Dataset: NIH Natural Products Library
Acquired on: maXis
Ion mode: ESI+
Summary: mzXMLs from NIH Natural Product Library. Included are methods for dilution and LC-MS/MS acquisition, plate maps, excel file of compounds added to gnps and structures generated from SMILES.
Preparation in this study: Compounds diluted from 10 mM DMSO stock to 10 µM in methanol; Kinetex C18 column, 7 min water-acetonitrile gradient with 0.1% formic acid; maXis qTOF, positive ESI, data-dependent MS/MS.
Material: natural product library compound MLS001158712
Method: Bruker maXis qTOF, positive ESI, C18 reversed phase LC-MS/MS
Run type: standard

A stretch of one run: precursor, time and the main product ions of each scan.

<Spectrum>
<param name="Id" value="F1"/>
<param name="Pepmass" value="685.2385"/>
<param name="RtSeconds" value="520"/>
<mz>213.1154 226.9475 243.9367 358.1583 384.1346 399.2084 439.1998 462.2480 496.2570 497.2692 513.0954 519.6849 545.0035 574.3776 576.6785 578.5871 621.4227 652.8994 654.4463 656.4029 681.9067 683.4245</mz>
<I>738 695 666 738 709 695 666 738 955 724 681 695 724 681 738 768 810 868 810 724 724 999</I>
</Spectrum>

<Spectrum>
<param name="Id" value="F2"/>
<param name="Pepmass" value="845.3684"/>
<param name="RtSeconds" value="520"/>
<mz>131.0842 134.9959 187.0654 207.1015 226.9468 235.0904 265.9583 279.0848 297.1033 305.1746 337.0910 337.8442 372.1418 562.3343 595.3474 621.3533 673.4791 674.4637 685.4298 733.4867 785.5767 842.6356</mz>
<I>241 246 344 266 320 335 251 743 413 251 276 276 256 340 241 241 457 482 241 999 310 620</I>
</Spectrum>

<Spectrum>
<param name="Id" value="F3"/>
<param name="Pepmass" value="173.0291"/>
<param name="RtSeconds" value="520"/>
<mz>115.0566 116.0665 120.0802 142.0626 144.0861 145.0738 145.0912 146.0854 154.0623 156.0782 157.0871 158.0959 159.0912 160.1013</mz>
<I>999 468 531 395 448 385 479 728 364 916 541 677 958 468</I>
</Spectrum>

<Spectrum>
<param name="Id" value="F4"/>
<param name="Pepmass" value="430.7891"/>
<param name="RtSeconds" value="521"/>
<mz>116.9924 123.9448 146.1552 149.0203 158.9689 166.9314 311.2977 318.6878 400.2708 428.3241</mz>
<I>298 182 243 232 298 116 999 193 193 166</I>
</Spectrum>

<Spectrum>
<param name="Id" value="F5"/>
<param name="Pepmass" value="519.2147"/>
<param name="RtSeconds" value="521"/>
<mz>167.0549 173.8757 186.8885 270.3177 279.1218 295.1155 323.6563 349.2649 358.0190 371.2286 385.1696 407.2347 408.2339 410.7148 443.2390 443.2683 449.2047 460.3030 461.2771 490.1539 516.3962 517.3705</mz>
<I>477 444 355 488 533 411 411 500 533 566 333 810 389 422 555 433 377 377 366 455 488 999</I>
</Spectrum>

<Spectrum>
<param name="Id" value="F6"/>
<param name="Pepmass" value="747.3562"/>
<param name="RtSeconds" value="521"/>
<mz>119.9799 135.0190 189.0140 226.9599 227.9563 236.0898 288.9054 328.7570 385.2477 397.3852 410.1946 413.1789 497.8819 521.3120 580.1680 589.4473 612.4209 635.4566 685.4368 699.4864 701.4301 745.5646</mz>
<I>389 351 343 335 313 320 381 343 320 343 373 335 320 373 343 328 335 511 587 389 373 999</I>
</Spectrum>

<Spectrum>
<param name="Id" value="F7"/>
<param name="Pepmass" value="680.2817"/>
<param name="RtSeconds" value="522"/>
<mz>180.9616 297.2703 307.1088 327.0808 383.1359 384.1405 438.8382 439.2042 440.2046 471.1960 494.2785 495.2634 496.2663 497.2674 551.3320 552.3311 601.2531 607.3864 608.3954 663.4433 664.4688 678.4521</mz>
<I>128 132 169 107 203 137 105 642 310 105 107 999 226 143 589 245 128 303 194 186 117 143</I>
</Spectrum>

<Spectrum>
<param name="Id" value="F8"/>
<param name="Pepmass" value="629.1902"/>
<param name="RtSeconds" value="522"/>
<mz>107.9624 120.9849 125.9405 151.1441 162.8833 167.1400 173.1523 200.9575 255.2303 315.0568 330.0795 358.1474 372.2382 440.2277 545.3525 557.8892 562.8720 592.8788 625.9165 626.3372 627.4637 627.5536</mz>
<I>513 485 500 791 500 569 638 763 513 513 555 555 597 555 500 846 846 513 638 999 500 582</I>
</Spectrum>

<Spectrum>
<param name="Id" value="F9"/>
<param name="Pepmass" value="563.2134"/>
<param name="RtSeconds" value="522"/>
<mz>158.9618 216.9212 224.1444 226.9542 282.2799 295.0919 295.2287 297.0885 310.3074 334.8479 345.7628 357.1505 372.9796 376.1883 397.2389 403.3551 415.2978 450.8771 489.1767 543.0822 560.3881 561.3871</mz>
<I>270 299 350 708 248 394 387 277 263 328 270 270 365 263 284 292 357 263 321 372 365 999</I>
</Spectrum>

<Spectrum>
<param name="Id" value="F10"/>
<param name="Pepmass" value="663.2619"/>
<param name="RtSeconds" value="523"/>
<mz>147.1195 307.1066 309.2684 311.2935 316.8861 327.0767 349.2283 383.1401 384.1440 439.2040 440.2082 441.2214 495.2681 496.2635 497.2885 551.3260 552.3298 607.3922 608.3995 660.4796 661.4385 661.4747</mz>
<I>93 89 72 92 63 299 76 407 124 549 202 97 999 304 63 525 221 122 82 65 128 103</I>
</Spectrum>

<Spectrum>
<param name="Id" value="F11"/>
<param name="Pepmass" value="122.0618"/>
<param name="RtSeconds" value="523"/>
<mz>106.0655 107.0730 108.0783 120.0782</mz>
<I>327 999 327 271</I>
</Spectrum>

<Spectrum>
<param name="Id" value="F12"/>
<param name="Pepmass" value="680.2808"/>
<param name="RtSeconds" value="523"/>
<mz>226.9520 280.7340 327.0781 328.0779 363.1821 383.1404 439.2023 440.2054 489.2211 495.2675 496.2669 551.3306 552.3182 553.3354 607.3898 608.3914 613.6245 663.4538 677.1402 677.4417 677.4807 678.4237</mz>
<I>143 103 142 120 118 355 717 309 98 934 225 999 227 172 372 157 95 239 97 102 118 108</I>
</Spectrum>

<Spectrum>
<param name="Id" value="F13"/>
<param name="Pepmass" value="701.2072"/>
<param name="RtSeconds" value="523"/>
<mz>117.0939 129.9885 135.0031 158.9609 200.0812 226.9510 228.9555 302.2048 311.2883 323.1630 344.2327 367.1299 419.2703 446.1778 483.3182 633.4884 665.0756 672.4407 685.4346 687.4752 698.4617 699.4321</mz>
<I>459 517 517 953 471 999 654 620 471 563 747 528 471 517 482 747 505 517 631 425 505 574</I>
</Spectrum>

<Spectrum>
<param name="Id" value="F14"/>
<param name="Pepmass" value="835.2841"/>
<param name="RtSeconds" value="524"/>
<mz>108.0803 121.1339 150.1062 153.9613 171.0645 172.1120 173.0780 174.0820 174.1198 175.0853 175.1247 218.1895 226.9557 309.9765 430.9169 495.2484 685.4373 686.4409 704.6293 832.5880 832.5969 833.6174</mz>
<I>76 50 60 54 57 139 999 79 78 78 197 50 76 55 72 50 120 84 57 208 121 86</I>
</Spectrum>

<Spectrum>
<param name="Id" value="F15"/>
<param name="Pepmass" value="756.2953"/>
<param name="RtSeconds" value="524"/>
<mz>104.9562 122.0996 129.9908 157.0562 184.1077 216.9272 245.1167 265.9593 294.9281 299.0680 311.2814 330.2389 341.0092 357.1409 362.1816 371.1603 644.3597 685.4349 686.4341 687.4290 754.2468 754.6295</mz>
<I>121 119 133 158 119 133 135 223 133 121 124 121 135 175 130 133 141 999 666 138 141 144</I>
</Spectrum>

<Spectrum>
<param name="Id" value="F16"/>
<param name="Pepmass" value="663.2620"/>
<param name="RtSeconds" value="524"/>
<mz>137.0078 147.1137 212.0016 226.9333 226.9543 250.1749 251.0436 327.0753 329.0935 383.1411 384.1476 439.2024 440.2018 441.2029 495.2663 496.2676 551.3271 552.3386 607.3922 608.3893 661.4780 661.4889</mz>
<I>98 151 68 75 65 61 86 308 62 461 92 763 132 86 999 300 609 226 226 98 68 87</I>
</Spectrum>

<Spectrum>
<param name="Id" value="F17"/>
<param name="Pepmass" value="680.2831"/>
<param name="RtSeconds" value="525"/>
<mz>123.0383 311.2991 312.3007 327.0790 328.0941 383.1411 384.1378 386.1436 439.2020 440.2086 495.2645 496.2638 506.4595 512.4115 551.3274 552.3278 607.3957 608.3971 649.5132 663.4498 664.4565 678.4657</mz>
<I>101 110 118 129 110 714 112 101 832 346 894 397 101 106 999 323 659 226 110 344 120 368</I>
</Spectrum>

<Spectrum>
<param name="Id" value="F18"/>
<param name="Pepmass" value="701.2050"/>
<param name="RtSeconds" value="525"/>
<mz>107.9729 158.9604 184.8837 186.0980 191.0337 226.9503 227.0473 252.8389 266.9747 312.2796 358.1444 371.1489 499.4118 505.4477 571.8627 591.2717 598.3245 634.4708 685.4437 698.4969 699.4699 699.5714</mz>
<I>290 601 290 340 376 999 311 434 405 319 297 290 311 304 290 319 319 362 463 775 297 355</I>
</Spectrum>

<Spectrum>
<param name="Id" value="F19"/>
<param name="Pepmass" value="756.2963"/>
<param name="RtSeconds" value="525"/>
<mz>95.0710 119.9954 181.0609 184.8864 243.9466 362.9268 413.1474 424.2610 472.2599 472.3724 551.3280 621.4142 666.5034 684.6396 685.4326 686.4288 687.4403 703.4367 712.3746 753.4492 754.2033 754.5095</mz>
<I>121 166 152 116 171 127 130 130 121 121 190 144 124 124 999 709 378 124 132 119 144 157</I>
</Spectrum>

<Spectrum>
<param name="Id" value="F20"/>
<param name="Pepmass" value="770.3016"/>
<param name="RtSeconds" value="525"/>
<mz>107.0751 108.0804 109.0743 110.0822 158.9620 183.0157 212.9996 217.1003 226.9515 227.9568 265.9591 304.9374 336.8726 357.2708 439.1891 495.2521 541.3542 607.3970 686.4345 736.4362 766.5239 767.5101</mz>
<I>127 999 294 95 118 93 120 106 226 122 136 95 127 95 127 181 104 120 138 124 95 174</I>
</Spectrum>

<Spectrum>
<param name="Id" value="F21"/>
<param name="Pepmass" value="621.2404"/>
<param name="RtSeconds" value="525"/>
<mz>128.0106 129.9908 147.9632 158.9626 226.9451 230.1104 252.1810 265.9643 283.1302 301.2991 311.3096 340.3537 437.2642 454.1419 519.3458 525.9615 558.5576 576.3788 576.5986 593.4272 618.4211 619.4130</mz>
<I>655 655 655 639 573 557 590 573 655 590 901 590 606 770 639 852 655 639 704 688 655 999</I>
</Spectrum>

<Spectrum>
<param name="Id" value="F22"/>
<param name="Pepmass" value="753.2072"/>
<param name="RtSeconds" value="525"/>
<mz>128.9581 158.9604 226.9527 243.9458 276.9355 336.2044 351.2249 401.2359 419.2500 422.7947 424.2774 424.7695 510.3682 539.1060 551.3348 607.8945 685.4349 686.4400 687.4536 749.4796 751.4496 751.5225</mz>
<I>125 152 137 194 122 128 131 149 149 137 128 128 161 164 140 161 999 426 128 167 128 265</I>
</Spectrum>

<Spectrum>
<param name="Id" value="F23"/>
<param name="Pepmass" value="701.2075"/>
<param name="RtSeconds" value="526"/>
<mz>158.9635 171.9339 226.9521 256.0197 301.1018 349.1387 362.9190 367.2134 371.1522 375.2855 419.2209 461.2561 479.2655 536.4836 591.3979 636.3563 648.3817 664.9362 665.4187 697.4514 698.9764 699.5605</mz>
<I>999 243 565 335 230 230 237 237 296 309 270 289 263 329 329 283 289 361 289 243 289 263</I>
</Spectrum>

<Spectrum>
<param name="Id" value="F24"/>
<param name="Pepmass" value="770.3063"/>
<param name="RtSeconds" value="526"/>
<mz>107.0759 108.0058 108.0492 108.0811 109.0794 110.0570 111.0866 158.9645 226.9501 227.1339 295.9540 355.0692 380.7648 392.2840 414.7747 437.7798 499.3711 608.3697 685.4313 686.4402 726.3323 768.4238</mz>
<I>98 87 75 999 224 89 76 137 82 80 76 76 105 89 84 75 92 84 135 235 73 75</I>
</Spectrum>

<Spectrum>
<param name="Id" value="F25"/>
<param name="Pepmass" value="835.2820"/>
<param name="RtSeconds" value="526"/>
<mz>155.9904 158.9632 171.0400 172.1144 173.0781 174.0808 174.1305 175.1205 175.2194 226.9519 248.0573 285.1057 340.0723 362.9265 427.1637 447.9068 557.3485 685.4233 702.4077 720.4592 831.5954 832.5918</mz>
<I>56 73 45 125 999 104 44 190 54 68 48 69 46 47 44 47 49 115 54 68 87 83</I>
</Spectrum>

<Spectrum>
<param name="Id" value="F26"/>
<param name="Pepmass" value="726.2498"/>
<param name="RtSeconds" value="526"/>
<mz>685.4342 686.4375 687.4408</mz>
<I>999 420 100</I>
</Spectrum>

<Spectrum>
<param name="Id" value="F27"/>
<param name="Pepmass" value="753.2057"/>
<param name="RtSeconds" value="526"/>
<mz>121.0155 226.9608 243.9338 257.1480 258.1284 265.9541 315.0673 359.9122 412.2492 419.2494 464.3174 498.0466 507.2025 683.5870 685.4331 686.4393 687.3492 687.4390 708.7925 713.4098 749.5471 751.4987</mz>
<I>79 83 112 71 66 66 71 64 72 66 71 69 71 66 999 509 72 105 93 68 94 138</I>
</Spectrum>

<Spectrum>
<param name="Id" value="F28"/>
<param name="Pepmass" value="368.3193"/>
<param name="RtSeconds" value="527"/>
<mz>107.9686 139.0261 144.0528 203.8228 225.0451 323.2664 324.3177 332.7315 355.2417 366.1729</mz>
<I>737 999 547 928 880 833 951 999 833 476</I>
</Spectrum>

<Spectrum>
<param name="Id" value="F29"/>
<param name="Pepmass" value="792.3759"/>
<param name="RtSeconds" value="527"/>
<mz>122.0924 126.0857 128.1118 129.9894 130.1591 131.1635 133.0743 158.9599 229.9501 234.8897 243.9493 265.9639 382.3899 404.9835 432.1720 459.3048 460.7732 460.8117 685.4274 686.4362 705.5322 790.5308</mz>
<I>91 98 82 70 999 177 77 77 73 84 98 72 75 73 75 77 86 75 290 84 73 75</I>
</Spectrum>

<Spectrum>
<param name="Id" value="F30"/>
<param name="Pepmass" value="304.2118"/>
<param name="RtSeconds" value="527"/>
<mz>122.0995 142.0746 171.0296 212.2372 213.2404 223.0937 240.2303 264.1558 286.1619 289.1831 291.1698</mz>
<I>289 302 276 999 465 214 270 295 214 232 251</I>
</Spectrum>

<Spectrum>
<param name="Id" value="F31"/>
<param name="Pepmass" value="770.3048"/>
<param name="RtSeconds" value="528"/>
<mz>107.8962 108.0802 109.0810 140.0653 158.9614 197.9752 225.0451 226.9515 292.9248 294.9517 363.1287 391.8190 607.3883 608.3795 618.2916 685.4249 685.4315 686.4279 688.6125 727.4134 728.3666 768.4802</mz>
<I>99 999 389 118 258 99 127 305 93 97 108 95 99 90 138 176 190 93 95 95 106 95</I>
</Spectrum>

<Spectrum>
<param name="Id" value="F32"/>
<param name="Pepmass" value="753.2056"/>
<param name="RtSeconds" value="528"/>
<mz>158.9644 221.0857 226.9494 291.9718 302.1422 355.1292 355.9394 379.0231 409.2080 424.2522 445.3243 495.2479 565.6110 615.4838 648.4070 663.1463 685.4324 686.4335 687.4469 715.4899 749.5215 751.5049</mz>
<I>83 80 187 91 80 87 87 95 87 87 76 83 85 89 83 82 999 417 109 80 109 141</I>
</Spectrum>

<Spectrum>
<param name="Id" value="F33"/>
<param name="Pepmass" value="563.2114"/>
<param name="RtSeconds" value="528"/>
<mz>145.0122 158.9599 173.0710 184.1778 205.0892 210.0498 215.9724 226.9516 281.3009 282.2735 308.2162 310.3122 362.2910 367.1867 378.8294 514.4492 519.3496 549.3615 560.3834 560.8734 560.9912 561.3889</mz>
<I>464 690 494 330 607 391 319 999 473 813 402 350 360 391 638 381 381 360 340 649 494 793</I>
</Spectrum>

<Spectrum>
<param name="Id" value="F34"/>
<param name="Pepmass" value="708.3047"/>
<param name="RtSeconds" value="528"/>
<mz>107.9644 132.9894 143.0251 218.9219 219.0721 243.9431 310.8247 328.0751 371.1564 372.1575 383.1282 439.2018 495.2617 496.2712 551.3261 552.3141 587.4056 607.3890 687.4901 704.6022 705.4777 706.4739</mz>
<I>283 276 309 309 309 289 342 289 283 289 401 440 723 795 999 329 283 762 296 309 513 302</I>
</Spectrum>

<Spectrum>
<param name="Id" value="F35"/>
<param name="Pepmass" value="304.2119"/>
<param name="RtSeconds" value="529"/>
<mz>103.0503 167.9026 211.8335 211.9204 212.2360 213.2379 220.0839 223.2753 234.1280 247.1087 262.1576 288.1250</mz>
<I>216 227 182 170 818 999 193 148 153 272 284 74</I>
</Spectrum>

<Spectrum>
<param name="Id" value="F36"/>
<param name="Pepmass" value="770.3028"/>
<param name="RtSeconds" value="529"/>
<mz>101.1219 108.0811 108.1135 109.0799 111.0007 158.9629 178.8767 195.1376 213.9941 226.9492 282.9559 362.9112 362.9362 376.1654 378.2566 443.1643 482.3735 495.2926 497.2923 556.8746 584.3760 685.4324</mz>
<I>126 999 121 196 109 114 114 136 136 255 119 107 109 119 131 107 158 121 112 138 116 206</I>
</Spectrum>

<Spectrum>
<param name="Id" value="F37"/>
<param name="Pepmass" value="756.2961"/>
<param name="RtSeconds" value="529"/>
<mz>107.0854 116.9948 216.9184 225.0811 226.9605 243.9402 270.0434 271.1532 371.1624 379.9074 410.2759 423.7895 430.9155 439.1972 495.2085 496.2720 572.5146 674.7856 685.4390 686.4396 687.4415 753.4514</mz>
<I>211 193 260 188 197 193 197 188 197 188 197 229 197 193 193 327 220 206 999 623 439 197</I>
</Spectrum>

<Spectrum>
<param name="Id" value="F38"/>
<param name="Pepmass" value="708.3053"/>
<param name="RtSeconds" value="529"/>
<mz>158.9651 251.0475 325.0081 361.0877 384.1553 416.8855 439.1941 439.8773 440.1983 495.2675 496.2730 551.3384 551.3838 551.5754 552.3331 607.3904 608.3885 663.4664 664.4802 704.5424 704.8458 705.4626</mz>
<I>430 439 430 486 561 411 644 420 551 999 803 887 701 430 813 691 467 514 561 458 458 551</I>
</Spectrum>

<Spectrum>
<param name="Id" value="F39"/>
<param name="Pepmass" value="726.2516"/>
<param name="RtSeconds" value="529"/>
<mz>685.4352 686.4379 687.4413</mz>
<I>999 447 111</I>
</Spectrum>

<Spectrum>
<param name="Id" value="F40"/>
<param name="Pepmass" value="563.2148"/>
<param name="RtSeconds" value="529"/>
<mz>106.9865 138.9696 143.0157 158.9587 158.9826 172.9351 219.0546 226.9505 252.8704 310.3142 313.3248 383.3444 457.3367 462.4242 486.2673 516.9581 544.8790 547.5349 559.3901 560.3762 560.4341 561.3887</mz>
<I>216 223 223 267 331 255 287 999 261 255 229 306 229 261 363 248 267 261 255 248 312 700</I>
</Spectrum>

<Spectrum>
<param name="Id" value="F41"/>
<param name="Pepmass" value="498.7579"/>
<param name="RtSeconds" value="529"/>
<mz>157.0812 158.9651 165.0650 190.9731 224.9642 225.1259 226.9519 233.0907 249.1842 250.8867 345.8001 360.3128 365.2294 415.1764 433.1908 446.1651 457.3410 458.3417 493.3235 495.5496 495.8516 496.8227</mz>
<I>241 999 329 355 188 302 570 194 255 228 282 80 221 268 235 241 215 275 215 201 295 322</I>
</Spectrum>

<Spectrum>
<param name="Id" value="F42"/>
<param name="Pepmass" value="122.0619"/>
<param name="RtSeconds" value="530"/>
<mz>104.0507 105.9534 106.0649 107.0714</mz>
<I>168 129 999 595</I>
</Spectrum>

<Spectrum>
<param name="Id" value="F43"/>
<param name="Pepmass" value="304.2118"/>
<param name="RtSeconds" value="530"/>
<mz>136.1128 146.0999 186.8994 197.9162 212.2402 213.1270 213.2345 261.9059 273.1397 274.1236 290.1720 292.1587 302.2077</mz>
<I>310 282 227 172 999 110 469 393 234 351 200 338 152</I>
</Spectrum>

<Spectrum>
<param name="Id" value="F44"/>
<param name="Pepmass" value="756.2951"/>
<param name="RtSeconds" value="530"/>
<mz>95.0689 107.9727 110.9314 158.9599 169.0286 216.9296 226.9547 264.0069 447.9065 557.3717 593.4018 600.9159 645.3188 668.8317 685.4333 686.4330 687.4338 688.4698 738.5209 744.2651 752.1971 754.6375</mz>
<I>250 297 254 207 203 207 400 198 269 264 217 198 203 212 933 999 240 217 221 207 245 269</I>
</Spectrum>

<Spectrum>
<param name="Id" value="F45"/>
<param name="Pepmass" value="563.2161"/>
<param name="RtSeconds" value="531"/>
<mz>156.0698 158.9648 173.0762 223.0876 226.9510 259.1464 281.2914 282.2830 283.2703 296.0840 310.3090 312.3246 314.0646 357.1498 361.2385 367.3886 389.2426 393.1593 413.1911 560.5290 561.3303 561.4016</mz>
<I>565 999 478 594 594 536 767 478 507 492 608 652 608 666 681 492 507 536 594 652 536 999</I>
</Spectrum>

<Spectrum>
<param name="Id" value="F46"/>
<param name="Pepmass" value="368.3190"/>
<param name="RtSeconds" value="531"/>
<mz>164.0307 209.7872 214.1539 224.1620 267.0034 288.8682 307.1512 324.3173 352.1535 354.1395 365.6778 366.3289</mz>
<I>754 841 614 578 649 491 946 719 859 999 228 666</I>
</Spectrum>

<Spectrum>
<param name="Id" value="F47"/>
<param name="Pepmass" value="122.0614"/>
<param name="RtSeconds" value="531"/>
<mz>95.0747 106.0657 106.9164 107.0733 108.0728 120.0761</mz>
<I>318 999 126 496 303 296</I>
</Spectrum>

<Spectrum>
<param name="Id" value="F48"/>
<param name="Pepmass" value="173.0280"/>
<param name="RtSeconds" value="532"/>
<mz>128.8358 130.0608 131.0204 133.0880 141.0609 144.0837 145.0722 155.0644 156.0890 157.0843 158.0941 159.0888 160.1004 161.1137 170.0989 171.1001 171.1283</mz>
<I>409 187 208 250 264 278 250 326 257 284 319 999 270 368 333 284 354</I>
</Spectrum>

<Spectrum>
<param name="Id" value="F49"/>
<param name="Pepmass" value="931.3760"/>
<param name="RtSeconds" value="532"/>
<mz>213.0921 216.9180 226.9481 233.1155 242.9368 243.9344 245.0788 266.1321 277.1062 287.0962 305.1004 323.1109 344.2468 362.1590 501.3473 589.3554 756.5385 842.8246 927.6545 928.6920 929.2191 929.6891</mz>
<I>427 671 488 595 473 999 435 427 564 915 602 450 488 465 397 518 534 419 556 503 755 755</I>
</Spectrum>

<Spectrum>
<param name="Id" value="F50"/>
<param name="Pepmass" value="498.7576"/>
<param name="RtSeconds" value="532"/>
<mz>111.0383 122.0972 124.9373 158.9632 159.9625 182.8941 184.8859 197.9694 226.9489 232.9748 241.0976 252.8731 275.0832 283.1563 316.8890 388.9127 393.0527 480.2592 482.2983 496.1780 496.3154 496.8166</mz>
<I>361 380 266 999 266 209 400 304 780 323 485 342 409 552 219 495 504 295 352 333 342 295</I>
</Spectrum>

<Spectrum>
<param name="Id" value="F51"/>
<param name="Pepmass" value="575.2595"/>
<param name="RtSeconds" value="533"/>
<mz>129.9883 175.0350 177.1293 199.0070 215.1250 296.3410 307.1443 346.2958 369.2102 371.1483 371.1828 372.1689 380.3765 463.3032 464.3152 495.3098 533.9833 544.8180 548.1539 571.4858 573.3856 573.4311</mz>
<I>327 420 383 476 336 336 411 336 374 541 327 355 402 999 495 327 402 476 420 327 523 709</I>
</Spectrum>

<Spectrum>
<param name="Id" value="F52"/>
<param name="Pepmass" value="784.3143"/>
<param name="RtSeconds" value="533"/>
<mz>107.0706 112.8789 122.0959 123.0968 124.0892 130.0314 213.0080 226.9522 243.9387 279.0854 287.1593 333.1709 371.1713 389.8005 453.3441 525.3721 603.5977 662.5928 781.1962 781.5114 782.1835 782.6412</mz>
<I>110 91 999 314 190 133 113 190 146 102 95 119 102 124 99 93 93 93 124 102 303 102</I>
</Spectrum>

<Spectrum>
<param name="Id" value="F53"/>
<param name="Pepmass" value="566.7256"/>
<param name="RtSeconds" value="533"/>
<mz>158.9627 182.0850 189.8661 213.9415 226.9510 265.9503 269.2620 281.2975 292.8532 294.8730 308.7195 362.9694 428.1472 481.2704 483.3044 538.2783 562.9444 563.3177 563.3718 563.5537 563.8703 564.3900</mz>
<I>529 241 306 241 999 259 235 235 311 206 223 270 276 253 217 253 247 212 811 229 311 259</I>
</Spectrum>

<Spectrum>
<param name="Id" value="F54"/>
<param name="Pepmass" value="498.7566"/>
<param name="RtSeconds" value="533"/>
<mz>129.9883 158.9613 161.1328 162.9391 178.0072 208.0842 217.0882 219.1163 226.9532 233.0813 338.1078 342.9816 428.8064 483.4489 495.3408 496.3069 496.3387</mz>
<I>133 999 266 162 390 323 228 304 352 476 171 48 238 114 371 447 314</I>
</Spectrum>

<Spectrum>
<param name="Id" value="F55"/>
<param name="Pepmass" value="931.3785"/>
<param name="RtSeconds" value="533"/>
<mz>158.9615 216.9209 224.9644 226.9518 265.9560 277.1078 287.0889 288.1586 305.1048 314.1388 323.1075 324.1235 362.1682 685.4759 756.5405 867.6100 875.6573 927.6658 928.6768 929.2179 929.6700 929.6857</mz>
<I>612 442 360 802 360 795 564 367 510 387 999 353 435 510 455 353 367 686 972 442 795 965</I>
</Spectrum>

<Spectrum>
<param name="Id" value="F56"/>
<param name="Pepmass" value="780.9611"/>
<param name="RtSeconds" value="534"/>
<mz>99.9643 106.0662 107.0740 118.1203 122.0957 123.0889 173.0134 210.9911 226.9577 239.0964 265.9572 281.7316 326.0276 389.2663 431.6507 475.8298 493.1108 544.3721 607.3931 777.5381 778.5654 778.6337</mz>
<I>151 151 284 129 999 151 139 135 155 158 190 132 132 135 158 145 145 142 200 132 271 139</I>
</Spectrum>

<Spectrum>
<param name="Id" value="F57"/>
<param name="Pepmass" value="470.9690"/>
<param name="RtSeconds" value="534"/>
<mz>96.0066 116.0524 117.0291 117.0614 118.0433 129.9906 158.9624 172.1152 173.1234 174.1263 184.8848 185.8915 192.1905 200.9519 208.0773 234.0303 268.0290 286.0417 319.1288 453.1239 469.3138 469.3914</mz>
<I>151 656 86 134 101 119 108 999 121 119 111 124 108 121 149 111 111 144 93 96 197 103</I>
</Spectrum>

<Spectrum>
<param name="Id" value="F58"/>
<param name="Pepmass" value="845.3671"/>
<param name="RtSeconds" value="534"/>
<mz>205.0890 208.1015 216.9387 226.9486 233.0818 235.0978 243.0670 261.0777 279.0840 280.0825 297.0968 371.1699 561.3437 562.3491 603.3582 673.4697 674.4703 730.5383 785.5870 786.5862 787.5894 842.6395</mz>
<I>294 251 197 344 404 237 297 337 999 297 237 284 464 271 200 317 227 277 391 257 274 367</I>
</Spectrum>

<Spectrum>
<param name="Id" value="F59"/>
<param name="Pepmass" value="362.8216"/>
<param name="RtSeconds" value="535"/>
<mz>119.0856 158.9649 159.9728 185.8888 209.1882 226.9499 259.1946 268.3027 290.1892 299.1606 301.1778 329.3530 346.2663 360.3466 361.1971</mz>
<I>417 999 384 263 307 779 274 340 373 428 680 428 318 351 538</I>
</Spectrum>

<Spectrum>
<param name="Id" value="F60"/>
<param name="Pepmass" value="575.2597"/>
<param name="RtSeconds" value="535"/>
<mz>110.0632 123.1177 129.9963 182.0528 211.0606 218.9160 226.9090 226.9480 243.9525 306.8759 348.9231 379.9071 463.2995 485.3457 499.5402 505.3665 555.3160 569.2473 571.1102 572.4475 573.3962 573.4412</mz>
<I>461 602 551 525 743 525 435 525 461 500 474 423 448 448 461 512 551 410 423 564 461 999</I>
</Spectrum>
